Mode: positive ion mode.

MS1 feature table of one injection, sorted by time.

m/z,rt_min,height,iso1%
695.719,16.08,1.5e1,-
504.441,16.08,1.2e1,-
562.535,16.09,5.5e1,58
635.628,16.09,4.1e1,-
670.627,16.09,3.7e1,-
708.725,16.09,3.4e1,-
617.576,16.09,3.1e1,-
661.634,16.09,2.7e1,-
573.513,16.09,2.3e1,-
537.509,16.10,2.8e1,-
714.678,16.10,2.7e1,-
715.191,16.10,1.3e1,-
565.550,16.11,4.7e1,-
658.614,16.11,4.2e1,-
553.545,16.11,3.8e1,-
546.503,16.11,3.0e1,-
679.694,16.11,2.0e1,-
466.425,16.11,1.4e1,-
546.492,16.12,3.3e1,-
603.565,16.12,3.1e1,-
140.995,16.12,2.6e1,-
627.556,16.12,2.3e1,-
698.647,16.12,2.2e1,-
660.645,16.13,4.9e1,-
621.609,16.13,3.9e1,-
146.982,16.13,3.3e1,-
528.545,16.13,2.4e1,-
679.683,16.13,2.3e1,-
103.958,16.13,2.0e1,-
544.483,16.13,1.9e1,-
100.011,16.13,1.3e1,-
664.670,16.13,5.5e1,-
690.687,16.13,4.3e1,-
569.588,16.13,3.5e1,-
615.563,16.13,2.9e1,-
182.187,16.13,1.8e1,-
685.625,16.13,1.6e1,-
617.576,16.14,3.9e1,-
534.507,16.14,3.0e1,-
561.507,16.14,2.8e1,-
575.541,16.14,2.7e1,-
680.708,16.14,2.1e1,-
530.465,16.14,1.8e1,-
518.460,16.14,1.6e1,-
478.435,16.14,1.3e1,-
624.645,16.15,4.8e1,49
229.140,16.15,2.8e1,-
102.130,16.15,1.7e1,-
145.954,16.15,1.6e1,-
170.097,16.15,1.0e1,-
607.593,16.16,4.8e1,-
548.510,16.16,4.6e1,-
628.577,16.16,3.8e1,-
492.451,16.16,2.4e1,-
746.747,16.16,1.6e1,-
470.463,16.16,1.3e1,-
759.736,16.16,1.0e1,-
631.592,16.17,3.4e1,-
506.464,16.17,2.5e1,-
243.881,16.17,2.5e1,-
542.562,16.17,2.2e1,-
186.979,16.17,2.1e1,-
484.481,16.17,2.1e1,-
507.268,16.17,1.5e1,-
529.363,16.17,1.4e1,-
713.668,16.17,1.3e1,-
692.698,16.18,3.9e1,50
441.306,16.18,3.5e1,-
337.324,16.18,3.1e1,-
615.547,16.18,2.8e1,-
525.508,16.18,2.5e1,-
112.517,16.18,2.1e1,-
484.491,16.18,2.0e1,-
649.646,16.19,4.2e1,-
643.592,16.19,2.4e1,-
482.473,16.19,2.3e1,-
571.493,16.19,1.8e1,-
712.680,16.19,1.8e1,-
518.469,16.19,1.7e1,-
526.527,16.19,4.3e1,-
591.559,16.19,3.7e1,-
265.965,16.19,3.4e1,-
647.621,16.19,3.1e1,-
468.456,16.19,1.4e1,-
601.548,16.20,3.7e1,-
560.508,16.20,3.4e1,-
589.545,16.20,3.3e1,-
532.479,16.20,2.8e1,-
182.191,16.20,2.5e1,-
610.626,16.21,5.6e1,-
510.494,16.21,4.2e1,-
556.575,16.21,3.4e1,-
665.670,16.21,3.3e1,-
146.983,16.21,3.3e1,-
614.542,16.21,3.3e1,-
597.613,16.21,2.6e1,-
684.646,16.21,2.6e1,-
655.594,16.21,2.3e1,-
598.530,16.21,2.2e1,-
531.382,16.21,1.1e1,-
674.657,16.22,4.8e1,-
702.691,16.22,4.0e1,-
649.630,16.22,3.4e1,-
677.661,16.22,3.3e1,-
629.577,16.22,3.2e1,-
586.532,16.22,3.0e1,-
182.964,16.22,2.6e1,-
547.496,16.22,2.5e1,-
105.956,16.22,1.2e1,-
619.591,16.23,4.6e1,-
577.543,16.23,3.6e1,-
740.703,16.23,2.4e1,-
559.494,16.23,2.0e1,-
301.145,16.23,1.6e1,-
574.538,16.24,4.3e1,-
567.563,16.24,4.0e1,-
688.681,16.24,4.0e1,-
603.568,16.24,3.5e1,-
498.502,16.24,3.4e1,-
427.302,16.24,3.0e1,-
598.629,16.24,2.7e1,-
523.504,16.24,2.0e1,-
717.716,16.24,2.0e1,-
575.412,16.24,1.4e1,-
588.540,16.24,5.4e1,-
548.517,16.24,4.6e1,-
688.665,16.24,4.4e1,-
666.681,16.24,3.6e1,-
494.467,16.24,2.5e1,-
406.331,16.24,2.3e1,-
518.464,16.24,2.3e1,-
558.503,16.24,2.3e1,-
520.488,16.24,2.1e1,-
430.908,16.24,1.6e1,-
500.509,16.24,1.2e1,-
602.565,16.25,4.9e1,-
666.663,16.25,4.4e1,-
621.417,16.25,2.0e1,-
173.081,16.25,1.6e1,-
483.479,16.25,1.0e1,-
638.645,16.26,5.5e1,-
690.682,16.26,4.5e1,-
674.647,16.26,4.2e1,-
600.537,16.26,4.1e1,-
686.660,16.26,3.7e1,-
563.525,16.26,3.7e1,-
265.960,16.26,3.3e1,-
661.664,16.26,2.9e1,-
693.682,16.26,2.0e1,-
527.521,16.26,1.8e1,-
557.464,16.26,1.2e1,-
401.932,16.26,1.2e1,-
481.440,16.26,1.1e1,-
524.515,16.27,5.7e1,52
540.538,16.27,5.5e1,-
678.688,16.27,4.6e1,-
642.597,16.27,4.1e1,-
584.599,16.27,3.6e1,-
704.692,16.27,2.9e1,-
542.561,16.27,2.4e1,-
728.707,16.27,2.1e1,-
509.494,16.27,1.6e1,-
499.504,16.27,1.1e1,-
536.514,16.28,5.5e1,-
638.656,16.28,4.9e1,-
660.641,16.28,4.8e1,-
661.636,16.28,3.2e1,-
528.551,16.28,2.4e1,-
186.150,16.28,1.5e1,-
610.617,16.29,5.6e1,-
676.663,16.29,5.4e1,-
562.533,16.29,5.2e1,-
616.578,16.29,5.1e1,-
609.612,16.29,4.5e1,-
652.665,16.29,4.2e1,41
591.566,16.29,3.6e1,-
512.511,16.29,3.3e1,-
623.629,16.29,3.3e1,-
651.665,16.29,3.1e1,-
575.520,16.29,3.1e1,-
734.742,16.29,2.6e1,-
611.629,16.29,2.5e1,-
655.587,16.29,1.8e1,-
457.316,16.29,1.6e1,-
484.484,16.29,1.5e1,-
504.444,16.29,1.5e1,-
756.748,16.29,1.3e1,-
572.517,16.30,2.6e1,-
640.673,16.30,2.3e1,-
687.645,16.30,2.1e1,-
754.710,16.30,1.4e1,-
185.117,16.30,1.1e1,-
646.623,16.30,5.7e1,-
621.603,16.30,4.9e1,-
215.124,16.30,3.5e1,-
577.550,16.30,3.1e1,-
535.499,16.30,2.8e1,-
625.655,16.30,2.5e1,-
537.520,16.30,2.2e1,-
684.642,16.30,2.1e1,-
689.678,16.30,1.9e1,-
599.522,16.30,1.8e1,-
304.975,16.30,1.7e1,-
521.485,16.30,1.4e1,-
603.556,16.31,3.3e1,-
702.698,16.31,3.2e1,-
586.544,16.31,2.6e1,-
141.985,16.31,2.6e1,-
102.126,16.31,2.3e1,-
533.473,16.31,1.9e1,-
472.492,16.31,1.4e1,-
170.095,16.31,1.1e1,-
678.679,16.32,4.2e1,-
522.496,16.32,3.9e1,-
635.632,16.32,3.6e1,-
567.572,16.32,3.3e1,-
640.581,16.32,2.6e1,-
587.514,16.32,2.3e1,-
136.020,16.32,1.7e1,-
383.275,16.32,1.7e1,-
486.504,16.32,1.3e1,-
433.226,16.32,1.1e1,-
610.177,16.33,5.0e1,-
512.517,16.33,4.3e1,-
441.301,16.33,4.2e1,-
553.549,16.33,3.5e1,-
569.573,16.33,3.2e1,-
630.590,16.34,5.0e1,-
524.509,16.34,4.9e1,-
643.585,16.34,2.3e1,-
744.718,16.34,2.3e1,-
359.233,16.34,1.2e1,-
674.659,16.35,3.8e1,-
677.687,16.35,2.0e1,-
726.684,16.35,1.9e1,-
509.477,16.35,1.5e1,-
821.547,16.35,1.4e1,-
631.601,16.35,3.1e1,-
443.330,16.35,1.6e1,-
523.505,16.35,1.6e1,-
649.645,16.36,3.9e1,-
546.490,16.36,3.5e1,-
638.210,16.36,2.9e1,-
586.523,16.36,2.5e1,-
639.645,16.36,2.3e1,-
559.497,16.36,1.6e1,-
500.517,16.36,1.3e1,-
391.290,16.36,1.3e1,-
441.308,16.37,4.5e1,-
589.547,16.37,4.0e1,-
656.604,16.37,3.9e1,-
706.716,16.37,3.6e1,-
555.554,16.37,3.1e1,-
184.983,16.37,2.9e1,-
700.676,16.37,2.8e1,-
696.655,16.37,2.6e1,-
654.598,16.37,2.2e1,-
722.603,16.37,1.9e1,-
102.084,16.37,1.9e1,-
554.567,16.38,5.7e1,43
664.660,16.38,5.1e1,-
623.620,16.38,4.3e1,-
563.524,16.38,3.3e1,-
645.600,16.38,2.9e1,-
569.584,16.38,2.7e1,-
714.685,16.38,2.5e1,-
399.311,16.38,1.9e1,-
182.194,16.38,1.9e1,-
391.284,16.38,1.2e1,-
554.557,16.39,5.3e1,-
548.516,16.39,4.5e1,-
642.588,16.39,4.0e1,-
617.571,16.39,3.7e1,-
572.511,16.39,2.7e1,-
103.955,16.39,2.5e1,-
482.465,16.39,2.2e1,-
525.512,16.39,2.2e1,-
653.672,16.39,2.1e1,-
141.985,16.39,1.7e1,-
837.599,16.39,1.3e1,-
113.015,16.39,1.3e1,-
157.088,16.39,1.2e1,-
616.581,16.40,5.6e1,-
595.595,16.40,4.1e1,-
522.489,16.40,3.6e1,-
597.609,16.40,2.7e1,-
625.196,16.40,2.6e1,-
494.466,16.40,2.6e1,-
705.694,16.40,2.5e1,-
640.207,16.40,2.5e1,-
304.974,16.40,2.0e1,-
506.466,16.40,2.0e1,-
744.735,16.40,1.9e1,-
145.956,16.40,1.6e1,-
223.990,16.40,1.5e1,-
257.135,16.40,1.4e1,-
607.594,16.41,4.7e1,-
273.165,16.41,4.1e1,-
647.613,16.41,3.8e1,-
628.581,16.41,3.8e1,-
614.560,16.41,3.6e1,-
603.566,16.41,3.3e1,-
577.539,16.41,3.2e1,-
639.215,16.41,3.0e1,-
638.221,16.41,2.9e1,-
694.721,16.41,2.1e1,-
715.685,16.41,2.0e1,-
513.525,16.41,1.6e1,-
712.685,16.41,1.6e1,-
646.620,16.41,5.6e1,-
520.484,16.41,2.9e1,-
740.733,16.41,1.8e1,-
182.961,16.41,1.7e1,-
510.381,16.41,9.6e0,-
624.637,16.42,5.5e1,-
593.575,16.42,4.8e1,-
524.519,16.42,4.3e1,52
615.144,16.42,3.1e1,-
539.528,16.42,2.5e1,-
673.642,16.42,2.2e1,-
105.953,16.42,1.1e1,-
393.295,16.42,1.0e1,-
644.603,16.43,4.8e1,-
226.952,16.43,4.1e1,-
229.139,16.43,3.4e1,-
585.515,16.43,2.2e1,-
338.338,16.43,1.8e1,-
703.706,16.43,1.5e1,-
547.500,16.43,1.4e1,-
185.113,16.43,1.2e1,-
624.203,16.44,4.2e1,-
666.683,16.44,3.9e1,-
665.670,16.44,2.7e1,-
527.528,16.44,2.1e1,-
523.503,16.44,2.0e1,-
557.463,16.44,1.6e1,-
186.151,16.44,1.5e1,-
756.732,16.44,1.3e1,-
149.023,16.44,1.0e1,-
602.554,16.45,5.5e1,-
560.516,16.45,3.4e1,-
670.617,16.45,3.3e1,-
587.512,16.45,2.6e1,-
698.655,16.45,2.3e1,-
494.472,16.45,2.2e1,-
397.281,16.45,1.7e1,-
111.520,16.45,1.4e1,-
401.928,16.45,1.3e1,-
627.182,16.45,1.2e1,-
630.589,16.46,5.2e1,-
672.640,16.46,3.9e1,-
522.503,16.46,3.3e1,-
731.737,16.46,1.8e1,-
554.434,16.46,1.6e1,-
124.084,16.46,1.1e1,-
617.144,16.46,1.1e1,-
557.576,16.46,1.1e1,-
567.343,16.46,1.0e1,-
646.634,16.46,4.7e1,-
642.591,16.46,3.5e1,-
583.592,16.46,3.3e1,-
691.680,16.46,2.6e1,-
716.703,16.46,2.5e1,-
559.481,16.46,2.1e1,-
730.717,16.46,2.0e1,-
585.496,16.46,1.8e1,-
734.746,16.46,1.5e1,-
186.984,16.46,1.2e1,-
243.121,16.46,1.2e1,-
745.741,16.46,1.0e1,-
538.532,16.47,5.0e1,-
574.535,16.47,4.8e1,-
605.569,16.47,3.6e1,-
129.989,16.47,3.5e1,-
626.665,16.47,1.8e1,-
683.623,16.47,1.7e1,-
539.538,16.48,3.1e1,-
511.503,16.48,1.9e1,-
657.613,16.48,1.9e1,-
470.463,16.48,1.7e1,-
635.618,16.49,3.8e1,-
273.162,16.49,3.7e1,-
427.297,16.49,3.3e1,-
217.105,16.49,2.0e1,-
738.691,16.49,1.7e1,-
362.918,16.49,1.2e1,-
658.624,16.50,4.8e1,-
674.643,16.50,3.8e1,-
443.320,16.50,1.5e1,-
671.627,16.50,1.5e1,-
504.451,16.50,1.4e1,-
705.509,16.50,1.4e1,-
522.496,16.51,3.4e1,-
643.590,16.51,2.8e1,-
586.526,16.51,2.6e1,-
184.987,16.51,2.2e1,-
500.510,16.51,1.1e1,-
483.472,16.51,1.0e1,-
537.513,16.52,2.7e1,-
471.328,16.52,2.5e1,-
